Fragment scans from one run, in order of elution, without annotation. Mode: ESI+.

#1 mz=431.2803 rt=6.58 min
> {133.0851, 5}
> {175.1027, 3}
> {235.0587, 3}
> {265.1554, 3}
> {329.6928, 3}
> {339.1711, 3}
> {341.3311, 3}
> {356.2194, 3}
> {429.3212, 40}
> {431.2780, 100}

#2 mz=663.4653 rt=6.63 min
> {660.5247, 1}
> {663.4651, 100}

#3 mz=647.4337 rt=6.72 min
> {159.1186, 4}
> {183.0490, 4}
> {213.0680, 4}
> {354.2170, 4}
> {643.9097, 6}
> {644.0143, 15}
> {644.8976, 4}
> {645.0153, 6}
> {645.4219, 5}
> {647.4348, 100}

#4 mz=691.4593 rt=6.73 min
> {102.0712, 5}
> {171.1153, 4}
> {184.0723, 9}
> {270.3121, 5}
> {416.0743, 6}
> {485.1002, 5}
> {509.3640, 4}
> {687.9305, 8}
> {688.4623, 7}
> {691.4664, 100}

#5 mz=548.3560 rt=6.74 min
> {133.0863, 7}
> {177.1120, 13}
> {198.0800, 7}
> {333.1857, 8}
> {455.2436, 8}
> {520.2623, 7}
> {535.3645, 7}
> {545.4006, 51}
> {546.4026, 44}
> {548.3547, 100}

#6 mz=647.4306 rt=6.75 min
> {184.0760, 4}
> {319.1118, 6}
> {585.4064, 5}
> {643.9139, 9}
> {644.0060, 9}
> {644.4135, 12}
> {644.8701, 4}
> {645.0376, 4}
> {645.4603, 6}
> {647.4379, 100}

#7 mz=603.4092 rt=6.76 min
> {133.0870, 6}
> {188.1013, 6}
> {277.0897, 4}
> {570.3711, 6}
> {599.3713, 6}
> {599.8911, 11}
> {600.3947, 18}
> {600.8884, 6}
> {601.2303, 5}
> {603.4117, 100}

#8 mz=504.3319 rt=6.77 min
> {85.0980, 5}
> {89.0621, 8}
> {113.1381, 7}
> {144.0797, 6}
> {271.2612, 8}
> {501.3380, 12}
> {501.3792, 48}
> {501.8267, 7}
> {502.3825, 21}
> {504.3282, 100}

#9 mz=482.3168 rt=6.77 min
> {83.0841, 7}
> {89.0567, 9}
> {173.0964, 8}
> {175.1505, 7}
> {199.1378, 7}
> {283.1701, 11}
> {319.2270, 9}
> {479.3111, 12}
> {479.7930, 9}
> {482.3136, 100}

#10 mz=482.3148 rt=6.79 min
> {89.0578, 4}
> {124.0930, 4}
> {133.0862, 10}
> {166.0935, 4}
> {177.1152, 5}
> {229.2455, 5}
> {324.0629, 4}
> {445.3298, 4}
> {479.3289, 6}
> {482.3172, 100}

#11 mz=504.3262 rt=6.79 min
> {89.0593, 6}
> {90.0657, 3}
> {124.0729, 4}
> {133.0874, 5}
> {155.1005, 4}
> {501.3244, 8}
> {501.3789, 42}
> {501.7838, 4}
> {502.3815, 20}
> {504.3267, 100}

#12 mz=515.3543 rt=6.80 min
> {89.0584, 18}
> {206.1331, 6}
> {209.0432, 5}
> {228.1510, 7}
> {264.9439, 6}
> {319.1848, 8}
> {490.7997, 7}
> {512.8261, 6}
> {513.3180, 11}
> {515.3591, 100}

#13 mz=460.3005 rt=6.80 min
> {85.0986, 12}
> {89.0562, 22}
> {133.0836, 24}
> {223.0650, 27}
> {225.0459, 13}
> {395.2081, 13}
> {424.3109, 13}
> {457.3532, 58}
> {458.3503, 14}
> {460.2981, 100}

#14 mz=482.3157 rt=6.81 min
> {177.1146, 6}
> {232.1171, 3}
> {239.1464, 3}
> {371.1084, 3}
> {373.7122, 4}
> {457.0250, 4}
> {479.3106, 16}
> {479.8091, 4}
> {480.5493, 4}
> {482.3159, 100}

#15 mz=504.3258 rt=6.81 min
> {144.0790, 6}
> {178.1197, 4}
> {207.0517, 3}
> {243.0289, 4}
> {481.2469, 4}
> {486.3103, 6}
> {501.3186, 6}
> {501.3759, 33}
> {502.3819, 11}
> {504.3273, 100}

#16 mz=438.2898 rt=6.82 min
> {89.0592, 15}
> {133.0805, 9}
> {177.1124, 8}
> {253.1599, 7}
> {327.2040, 11}
> {417.2164, 8}
> {419.0901, 8}
> {422.3488, 9}
> {426.1426, 10}
> {438.2890, 100}

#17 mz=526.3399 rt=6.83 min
> {89.0613, 7}
> {157.0949, 5}
> {167.0204, 4}
> {177.1137, 5}
> {320.1786, 4}
> {336.9891, 3}
> {388.2850, 4}
> {523.3408, 4}
> {524.4067, 4}
> {526.3422, 100}

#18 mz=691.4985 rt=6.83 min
> {141.1681, 4}
> {198.1973, 5}
> {503.3272, 4}
> {658.4256, 4}
> {687.4265, 5}
> {687.9384, 13}
> {688.4044, 9}
> {688.4420, 6}
> {689.4752, 4}
> {691.4959, 100}

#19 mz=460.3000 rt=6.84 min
> {89.0585, 10}
> {133.0844, 5}
> {177.1182, 6}
> {191.1223, 3}
> {351.2056, 4}
> {362.2113, 5}
> {457.3046, 4}
> {457.3460, 17}
> {458.3438, 7}
> {460.3009, 100}

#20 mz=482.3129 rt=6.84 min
> {85.0968, 5}
> {89.0597, 8}
> {133.0826, 8}
> {299.0659, 6}
> {373.2094, 4}
> {381.2058, 4}
> {460.8140, 4}
> {479.8093, 6}
> {480.3023, 6}
> {482.3137, 100}

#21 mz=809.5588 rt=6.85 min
> {145.0768, 2}
> {177.1198, 2}
> {184.0766, 1}
> {400.2164, 1}
> {560.1930, 2}
> {665.4218, 2}
> {708.4200, 1}
> {774.3994, 1}
> {807.5593, 1}
> {809.5610, 100}

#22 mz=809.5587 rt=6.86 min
> {94.0787, 1}
> {324.0943, 1}
> {347.2628, 1}
> {680.2003, 1}
> {773.2373, 1}
> {783.0312, 1}
> {805.5498, 1}
> {806.5182, 1}
> {807.5490, 1}
> {809.5591, 100}

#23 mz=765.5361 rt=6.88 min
> {79.0542, 1}
> {81.0710, 1}
> {313.1507, 1}
> {460.2383, 1}
> {577.5201, 1}
> {632.3721, 1}
> {658.0618, 1}
> {700.9873, 1}
> {707.4127, 1}
> {765.5336, 100}

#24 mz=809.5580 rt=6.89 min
> {177.1166, 1}
> {574.4750, 1}
> {762.9814, 1}
> {782.5557, 1}
> {783.9859, 1}
> {797.6518, 1}
> {805.6111, 2}
> {806.0007, 1}
> {806.6089, 1}
> {809.5613, 100}

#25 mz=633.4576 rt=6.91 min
> {177.1118, 5}
> {232.1308, 4}
> {283.2604, 13}
> {284.2681, 4}
> {438.2377, 4}
> {570.4379, 3}
> {599.3534, 6}
> {629.7201, 3}
> {631.4214, 4}
> {633.4521, 100}

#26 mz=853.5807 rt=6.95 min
> {87.0387, 1}
> {102.0664, 1}
> {283.2610, 3}
> {311.2532, 1}
> {327.2931, 1}
> {538.3357, 1}
> {834.4456, 1}
> {849.6286, 1}
> {851.5645, 1}
> {853.5862, 100}

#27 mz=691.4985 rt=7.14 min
> {149.0867, 2}
> {151.1087, 2}
> {184.0817, 3}
> {277.1099, 2}
> {317.1552, 3}
> {590.5989, 2}
> {657.9391, 2}
> {687.9312, 2}
> {689.4877, 3}
> {691.4960, 100}

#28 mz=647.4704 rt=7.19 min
> {175.1538, 2}
> {184.0795, 2}
> {380.2638, 2}
> {471.0178, 2}
> {593.3787, 3}
> {627.0466, 4}
> {639.3197, 2}
> {645.0262, 3}
> {645.4688, 2}
> {647.4713, 100}

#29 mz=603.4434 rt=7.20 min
> {114.1387, 2}
> {133.0864, 3}
> {215.9897, 2}
> {227.1315, 2}
> {297.2798, 2}
> {320.6845, 1}
> {533.3497, 2}
> {592.0342, 2}
> {601.4229, 3}
> {603.4468, 100}

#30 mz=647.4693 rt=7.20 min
> {85.0997, 2}
> {173.1333, 3}
> {209.1172, 2}
> {219.1786, 2}
> {286.2387, 3}
> {323.1477, 2}
> {455.0118, 2}
> {529.0106, 2}
> {645.9268, 2}
> {647.4713, 100}

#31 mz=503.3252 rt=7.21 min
> {501.3757, 100}
> {503.3263, 21}

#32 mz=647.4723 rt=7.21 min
> {113.0539, 2}
> {184.0750, 2}
> {227.1298, 2}
> {281.0587, 2}
> {347.1768, 2}
> {608.2474, 2}
> {627.4374, 2}
> {644.0092, 4}
> {645.4567, 2}
> {647.4720, 100}

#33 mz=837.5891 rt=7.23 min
> {127.1194, 5}
> {389.2487, 4}
> {467.3203, 4}
> {537.2108, 4}
> {555.8163, 3}
> {653.5225, 5}
> {779.5082, 5}
> {798.9988, 5}
> {835.5668, 8}
> {837.5922, 100}

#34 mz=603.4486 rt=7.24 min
> {127.1488, 2}
> {172.9457, 2}
> {177.1123, 2}
> {188.1124, 2}
> {245.0675, 2}
> {330.7399, 2}
> {486.0157, 2}
> {583.3649, 3}
> {601.4175, 2}
> {603.4439, 100}

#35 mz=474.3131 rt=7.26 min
> {85.0988, 13}
> {89.0585, 7}
> {233.0647, 7}
> {271.2714, 9}
> {295.1992, 6}
> {307.0786, 10}
> {471.3627, 44}
> {472.3233, 11}
> {472.3701, 12}
> {474.3195, 100}

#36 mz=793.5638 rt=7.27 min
> {99.0760, 5}
> {127.1494, 4}
> {131.0923, 4}
> {156.9936, 5}
> {315.1656, 5}
> {603.4732, 5}
> {652.3556, 4}
> {735.5197, 8}
> {791.5527, 4}
> {793.5637, 100}

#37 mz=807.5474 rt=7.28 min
> {133.0915, 4}
> {184.0733, 12}
> {343.3532, 3}
> {480.1431, 3}
> {624.8534, 3}
> {631.3638, 3}
> {708.3159, 3}
> {711.2382, 3}
> {804.9983, 3}
> {807.5465, 100}

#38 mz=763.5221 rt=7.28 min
> {224.1110, 3}
> {335.9417, 3}
> {356.2341, 2}
> {600.1563, 3}
> {700.9282, 2}
> {709.5302, 4}
> {760.4885, 5}
> {761.5149, 4}
> {762.0174, 2}
> {763.5199, 100}

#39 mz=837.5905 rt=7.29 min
> {191.1001, 3}
> {252.9878, 3}
> {363.3260, 3}
> {405.0583, 3}
> {427.1724, 4}
> {656.5809, 4}
> {779.5692, 3}
> {819.4870, 3}
> {835.5059, 3}
> {837.5875, 100}

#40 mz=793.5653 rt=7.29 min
> {119.1055, 4}
> {301.0993, 3}
> {313.2796, 3}
> {607.5378, 3}
> {623.4836, 3}
> {635.4075, 3}
> {735.3260, 3}
> {789.6119, 5}
> {791.5212, 4}
> {793.5637, 100}

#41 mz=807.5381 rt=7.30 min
> {184.0492, 71}
> {323.1677, 77}
> {339.2900, 100}
> {507.2329, 90}
> {645.0217, 81}
> {667.0209, 71}
> {690.4721, 94}
> {749.6219, 90}
> {805.5239, 94}
> {805.5781, 100}

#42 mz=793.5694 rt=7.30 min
> {121.0327, 3}
> {153.0505, 3}
> {310.2080, 4}
> {493.3215, 3}
> {567.3790, 4}
> {635.3654, 4}
> {736.3041, 3}
> {789.5851, 4}
> {791.5413, 4}
> {793.5650, 100}

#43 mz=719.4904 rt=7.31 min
> {171.1193, 1}
> {184.0758, 2}
> {223.0290, 1}
> {526.3237, 1}
> {651.3559, 1}
> {705.4923, 2}
> {716.3859, 2}
> {716.5634, 1}
> {717.5191, 2}
> {719.4937, 100}

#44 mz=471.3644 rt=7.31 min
> {81.0633, 4}
> {125.1341, 4}
> {173.0912, 3}
> {185.1530, 3}
> {253.2003, 4}
> {297.0968, 3}
> {378.3234, 4}
> {466.8460, 4}
> {467.8188, 5}
> {471.3666, 100}

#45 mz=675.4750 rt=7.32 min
> {133.0854, 2}
> {184.0669, 2}
> {245.0544, 2}
> {269.2200, 2}
> {549.2494, 2}
> {595.4149, 2}
> {610.1723, 2}
> {672.4420, 2}
> {673.4216, 2}
> {675.4655, 100}

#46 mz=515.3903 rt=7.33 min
> {117.0973, 2}
> {249.0482, 2}
> {356.2320, 3}
> {398.1668, 2}
> {427.2616, 2}
> {450.9498, 2}
> {497.2392, 2}
> {513.3397, 5}
> {513.3812, 4}
> {515.3925, 100}

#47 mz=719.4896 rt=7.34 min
> {85.1013, 2}
> {412.9681, 2}
> {694.0168, 3}
> {715.5431, 2}
> {716.4547, 5}
> {716.9764, 3}
> {717.4615, 6}
> {717.5404, 2}
> {717.9500, 2}
> {719.4960, 100}

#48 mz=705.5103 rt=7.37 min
> {81.0689, 3}
> {311.2970, 3}
> {365.2030, 4}
> {394.3621, 3}
> {473.1800, 3}
> {645.0118, 3}
> {703.1292, 3}
> {703.4402, 4}
> {703.4802, 3}
> {705.5125, 100}

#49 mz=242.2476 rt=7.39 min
> {83.0835, 6}
> {156.9742, 6}
> {190.9244, 14}
> {224.2562, 5}
> {232.1081, 6}
> {242.2495, 100}

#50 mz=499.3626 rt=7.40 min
> {135.1222, 2}
> {189.1672, 2}
> {234.1384, 3}
> {293.0030, 3}
> {303.2677, 3}
> {496.2838, 2}
> {496.3346, 11}
> {496.8300, 10}
> {497.3336, 10}
> {499.3600, 100}

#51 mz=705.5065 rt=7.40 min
> {188.1004, 3}
> {230.9559, 3}
> {254.1476, 3}
> {301.8487, 2}
> {448.9969, 2}
> {461.2266, 2}
> {618.4235, 3}
> {702.9924, 3}
> {703.4811, 6}
> {705.5129, 100}

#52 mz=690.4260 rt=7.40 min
> {89.0638, 18}
> {210.1468, 11}
> {311.2975, 14}
> {377.2175, 11}
> {518.3256, 11}
> {686.9559, 15}
> {687.4551, 13}
> {687.5745, 11}
> {688.4232, 19}
> {690.4224, 100}

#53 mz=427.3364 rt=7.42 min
> {98.1025, 4}
> {148.1260, 4}
> {175.1108, 5}
> {234.1642, 5}
> {237.1737, 4}
> {297.1312, 5}
> {403.9035, 5}
> {425.2136, 4}
> {425.2984, 4}
> {427.3385, 100}

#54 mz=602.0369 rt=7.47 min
> {124.0800, 4}
> {131.0924, 4}
> {133.0866, 10}
> {188.1003, 9}
> {265.1623, 4}
> {301.8369, 3}
> {311.2959, 16}
> {598.8947, 6}
> {599.4012, 3}
> {602.0396, 100}

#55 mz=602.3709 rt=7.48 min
> {133.0911, 5}
> {177.1141, 6}
> {210.1106, 5}
> {254.1420, 4}
> {276.1615, 4}
> {311.2986, 16}
> {312.2994, 9}
> {600.4002, 5}
> {600.7141, 10}
> {602.3726, 100}

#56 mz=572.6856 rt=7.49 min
> {89.0617, 9}
> {168.1112, 6}
> {311.2968, 37}
> {312.2929, 10}
> {556.6993, 7}
> {557.3412, 7}
> {569.3771, 41}
> {569.8809, 19}
> {570.3933, 22}
> {572.6861, 100}

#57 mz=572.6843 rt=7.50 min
> {210.1175, 3}
> {232.1257, 4}
> {254.1451, 6}
> {311.2950, 21}
> {516.2842, 4}
> {554.5656, 3}
> {569.3925, 16}
> {569.8770, 9}
> {570.3998, 7}
> {572.6867, 100}

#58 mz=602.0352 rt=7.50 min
> {144.0780, 14}
> {251.0952, 7}
> {311.2951, 15}
> {312.2984, 8}
> {582.3086, 8}
> {598.9047, 18}
> {599.3455, 10}
> {599.4060, 11}
> {600.3827, 15}
> {602.0378, 100}

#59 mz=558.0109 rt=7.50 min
> {89.0611, 6}
> {107.0935, 6}
> {184.0854, 7}
> {311.2978, 44}
> {353.2155, 5}
> {550.6663, 6}
> {555.3549, 9}
> {555.3977, 5}
> {556.3802, 5}
> {558.0114, 100}

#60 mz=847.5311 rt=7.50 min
> {276.1607, 9}
> {311.2981, 25}
> {312.3091, 14}
> {443.3714, 5}
> {532.3796, 5}
> {814.5348, 9}
> {845.0265, 7}
> {845.0996, 7}
> {845.5621, 18}
> {847.5295, 100}

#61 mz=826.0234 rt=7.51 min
> {133.0834, 6}
> {166.0881, 6}
> {203.1327, 6}
> {244.1490, 6}
> {311.2950, 27}
> {312.2934, 11}
> {823.0417, 15}
> {823.5483, 23}
> {824.0496, 14}
> {826.0182, 100}

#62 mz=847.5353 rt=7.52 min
> {107.0770, 7}
> {117.0898, 8}
> {311.2941, 22}
> {419.2544, 8}
> {525.4048, 10}
> {705.9236, 11}
> {844.5503, 8}
> {845.0602, 10}
> {845.5233, 7}
> {847.5292, 100}

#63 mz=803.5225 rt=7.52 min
> {133.0837, 28}
> {184.0578, 24}
> {311.2922, 100}
> {312.3012, 24}
> {440.3126, 21}
> {792.5279, 22}
> {799.5122, 19}
> {801.0152, 34}
> {801.3794, 20}
> {801.5226, 32}

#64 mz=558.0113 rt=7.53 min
> {133.0888, 5}
> {166.0915, 5}
> {210.1139, 4}
> {232.1310, 6}
> {311.2990, 16}
> {321.2360, 4}
> {354.2526, 4}
> {555.3771, 4}
> {555.8635, 4}
> {558.0076, 100}

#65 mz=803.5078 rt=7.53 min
> {133.0828, 4}
> {177.1114, 3}
> {221.1280, 4}
> {311.3014, 22}
> {312.2980, 11}
> {796.6765, 3}
> {800.4736, 4}
> {801.0261, 15}
> {801.5264, 15}
> {803.5064, 100}

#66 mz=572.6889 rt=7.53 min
> {116.0660, 9}
> {188.1026, 8}
> {298.1694, 6}
> {311.2987, 11}
> {545.8448, 7}
> {569.3688, 21}
> {569.4109, 21}
> {569.8774, 27}
> {570.4056, 32}
> {572.6848, 100}

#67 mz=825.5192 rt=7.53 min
> {89.0599, 9}
> {199.1315, 7}
> {311.3014, 11}
> {773.5273, 7}
> {821.6136, 10}
> {822.5618, 9}
> {823.0339, 15}
> {823.4196, 7}
> {823.5543, 21}
> {825.5215, 100}

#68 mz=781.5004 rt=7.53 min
> {133.0784, 6}
> {265.1650, 6}
> {311.2971, 47}
> {312.3000, 6}
> {573.3643, 5}
> {703.4721, 5}
> {778.5729, 5}
> {779.0132, 10}
> {779.5064, 16}
> {781.4904, 100}

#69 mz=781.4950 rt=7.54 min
> {133.0883, 4}
> {157.0525, 3}
> {287.1770, 3}
> {311.2961, 18}
> {312.2980, 3}
> {762.5695, 2}
> {779.0100, 11}
> {779.5109, 11}
> {779.6892, 3}
> {781.4907, 100}

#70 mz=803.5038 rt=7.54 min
> {87.0422, 5}
> {89.0598, 6}
> {263.1531, 3}
> {311.2975, 23}
> {312.3036, 4}
> {313.3099, 8}
> {800.5161, 4}
> {801.0256, 9}
> {801.5308, 7}
> {803.5082, 100}

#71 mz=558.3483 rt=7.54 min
> {133.0867, 8}
> {144.0789, 7}
> {254.1329, 6}
> {265.1841, 9}
> {311.2966, 11}
> {312.2975, 11}
> {313.2722, 13}
> {327.1895, 8}
> {535.4623, 7}
> {558.3471, 100}

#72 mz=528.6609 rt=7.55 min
> {118.0900, 19}
> {188.1015, 12}
> {415.2623, 11}
> {473.0481, 14}
> {525.0871, 13}
> {525.3672, 47}
> {525.8449, 51}
> {526.3588, 16}
> {526.8575, 15}
> {528.6618, 100}

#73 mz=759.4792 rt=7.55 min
> {89.0644, 5}
> {133.0849, 6}
> {177.1106, 5}
> {311.2937, 42}
> {312.3055, 10}
> {487.3961, 4}
> {748.9868, 5}
> {757.0091, 14}
> {757.5113, 10}
> {759.4792, 100}

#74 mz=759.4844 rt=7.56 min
> {89.0592, 4}
> {117.0932, 3}
> {177.1147, 6}
> {265.1643, 3}
> {311.2650, 3}
> {311.2952, 21}
> {312.2954, 8}
> {756.9977, 13}
> {757.5093, 6}
> {759.4791, 100}

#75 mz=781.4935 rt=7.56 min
> {89.0526, 3}
> {221.1382, 4}
> {287.6811, 3}
> {311.2949, 21}
> {312.3049, 7}
> {552.3234, 3}
> {777.5590, 3}
> {779.0244, 8}
> {779.5161, 8}
> {781.4935, 100}

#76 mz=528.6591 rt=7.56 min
> {89.0576, 13}
> {270.9799, 8}
> {286.0030, 7}
> {312.2984, 8}
> {413.1991, 8}
> {521.8672, 7}
> {525.3547, 19}
> {525.8522, 35}
> {526.3763, 19}
> {528.6584, 100}

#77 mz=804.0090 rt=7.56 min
> {177.1053, 7}
> {184.0739, 9}
> {311.2966, 25}
> {312.3033, 5}
> {406.3694, 5}
> {703.2712, 5}
> {800.4985, 8}
> {801.0425, 15}
> {801.5286, 11}
> {804.0104, 100}

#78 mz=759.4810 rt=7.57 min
> {133.0876, 4}
> {243.1570, 3}
> {311.2202, 3}
> {311.2977, 14}
> {312.3009, 5}
> {313.2943, 3}
> {626.3802, 3}
> {757.0100, 10}
> {757.4992, 13}
> {759.4777, 100}

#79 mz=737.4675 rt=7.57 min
> {80.0552, 3}
> {133.0835, 6}
> {177.1162, 4}
> {311.2954, 23}
> {355.2796, 3}
> {733.5159, 3}
> {733.5569, 4}
> {734.9954, 7}
> {735.4733, 4}
> {737.4639, 100}

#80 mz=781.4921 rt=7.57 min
> {155.0942, 6}
> {311.2512, 6}
> {311.2955, 26}
> {312.2990, 11}
> {333.2214, 6}
> {777.5574, 5}
> {778.9863, 5}
> {779.0195, 6}
> {779.5157, 11}
> {781.4933, 100}

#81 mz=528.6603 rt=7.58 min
> {131.1138, 31}
> {137.1354, 21}
> {311.2931, 26}
> {335.2540, 23}
> {416.7378, 24}
> {525.3495, 46}
> {525.3840, 32}
> {525.8525, 55}
> {526.3791, 100}
> {528.6537, 53}

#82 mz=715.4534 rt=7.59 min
> {89.0602, 5}
> {265.1674, 4}
> {311.2972, 30}
> {312.2937, 4}
> {329.3074, 5}
> {705.3790, 4}
> {712.9842, 4}
> {713.0259, 4}
> {713.4865, 7}
> {715.4525, 100}

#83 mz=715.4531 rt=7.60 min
> {80.0548, 2}
> {133.0833, 3}
> {163.0064, 3}
> {183.1217, 2}
> {311.2970, 13}
> {354.2722, 2}
> {712.8685, 3}
> {712.9697, 11}
> {713.4905, 5}
> {715.4536, 100}

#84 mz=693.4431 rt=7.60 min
> {89.0595, 11}
> {133.0850, 5}
> {168.1029, 5}
> {221.1357, 4}
> {311.2967, 35}
> {312.2951, 10}
> {689.5092, 5}
> {690.9645, 13}
> {691.4572, 7}
> {693.4401, 100}

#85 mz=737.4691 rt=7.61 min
> {271.2600, 5}
> {311.2964, 16}
> {362.7347, 5}
> {602.3385, 5}
> {693.4449, 5}
> {733.4980, 6}
> {734.4972, 4}
> {734.9825, 8}
> {735.4972, 11}
> {737.4703, 100}

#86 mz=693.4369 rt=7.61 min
> {267.2399, 2}
> {311.2969, 14}
> {312.3003, 8}
> {545.3635, 2}
> {637.8635, 2}
> {682.9520, 3}
> {683.4865, 2}
> {690.9639, 13}
> {691.4693, 7}
> {693.4398, 100}

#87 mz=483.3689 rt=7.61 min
> {95.0833, 15}
> {121.0907, 6}
> {125.0894, 11}
> {127.0986, 8}
> {189.1096, 17}
> {326.9020, 6}
> {399.3078, 8}
> {480.8198, 7}
> {481.3304, 21}
> {483.3703, 100}

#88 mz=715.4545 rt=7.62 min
> {133.0872, 3}
> {298.1809, 3}
> {311.2976, 9}
> {311.3233, 5}
> {312.3038, 6}
> {313.3171, 3}
> {602.4376, 3}
> {640.1293, 4}
> {712.9725, 5}
> {715.4562, 100}

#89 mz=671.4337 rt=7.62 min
> {177.1125, 4}
> {221.1349, 3}
> {225.8842, 2}
> {311.2939, 15}
> {451.4013, 3}
> {484.3688, 2}
> {530.3377, 3}
> {553.8505, 3}
> {591.2333, 2}
> {671.4276, 100}

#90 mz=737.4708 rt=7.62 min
> {133.0843, 5}
> {133.0986, 5}
> {311.2928, 21}
> {356.3299, 4}
> {399.3052, 4}
> {531.3970, 5}
> {733.4979, 5}
> {734.9789, 8}
> {735.4747, 7}
> {737.4673, 100}

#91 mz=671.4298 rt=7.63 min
> {89.0629, 4}
> {125.0981, 3}
> {133.0853, 5}
> {177.1120, 4}
> {311.2978, 23}
> {312.2956, 4}
> {660.9429, 4}
> {668.9474, 5}
> {669.4437, 6}
> {671.4263, 100}

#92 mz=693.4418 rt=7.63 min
> {199.1285, 5}
> {221.1348, 5}
> {287.1219, 4}
> {311.2981, 16}
> {499.2859, 5}
> {549.2863, 4}
> {690.4913, 8}
> {690.9479, 4}
> {691.4606, 7}
> {693.4408, 100}

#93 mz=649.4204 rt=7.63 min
> {111.1159, 5}
> {311.2982, 11}
> {312.2976, 5}
> {313.3042, 6}
> {646.3764, 5}
> {646.4699, 4}
> {646.8232, 6}
> {646.9315, 9}
> {647.4437, 16}
> {649.4113, 100}

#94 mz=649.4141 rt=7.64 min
> {101.0970, 4}
> {199.1272, 3}
> {311.2952, 15}
> {312.2931, 4}
> {395.2239, 3}
> {543.3658, 4}
> {646.4641, 6}
> {646.9321, 5}
> {647.4443, 5}
> {649.4114, 100}

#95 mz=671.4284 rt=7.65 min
> {229.1939, 6}
> {311.2961, 29}
> {312.2975, 6}
> {349.3801, 4}
> {392.6688, 4}
> {424.3610, 4}
> {619.5588, 4}
> {668.9502, 12}
> {669.4391, 4}
> {671.4272, 100}

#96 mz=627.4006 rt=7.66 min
> {311.2937, 9}
> {312.3062, 4}
> {430.6908, 3}
> {439.3530, 4}
> {477.9924, 4}
> {622.0300, 4}
> {624.0309, 20}
> {625.0339, 5}
> {625.0593, 4}
> {627.4000, 100}

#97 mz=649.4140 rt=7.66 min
> {115.0782, 4}
> {199.1291, 5}
> {221.1439, 4}
> {291.2188, 5}
> {311.2988, 12}
> {312.2981, 7}
> {646.5045, 8}
> {647.4062, 4}
> {647.4658, 10}
> {649.4147, 100}

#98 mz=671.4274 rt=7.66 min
> {88.0839, 4}
> {89.0592, 7}
> {155.0227, 5}
> {311.2961, 10}
> {312.3044, 5}
> {428.2693, 4}
> {575.4038, 4}
> {668.9445, 16}
> {669.4451, 9}
> {671.4269, 100}

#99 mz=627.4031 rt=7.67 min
> {186.1172, 5}
> {196.0823, 5}
> {227.1874, 5}
> {227.9377, 8}
> {311.2985, 31}
> {327.2964, 5}
> {457.9737, 6}
> {624.0333, 35}
> {625.0446, 9}
> {627.3998, 100}

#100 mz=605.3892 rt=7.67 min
> {83.0851, 4}
> {200.1342, 4}
> {232.1294, 4}
> {311.2879, 15}
> {351.1878, 4}
> {571.3475, 5}
> {602.4357, 5}
> {602.4803, 4}
> {602.9138, 4}
> {605.3871, 100}
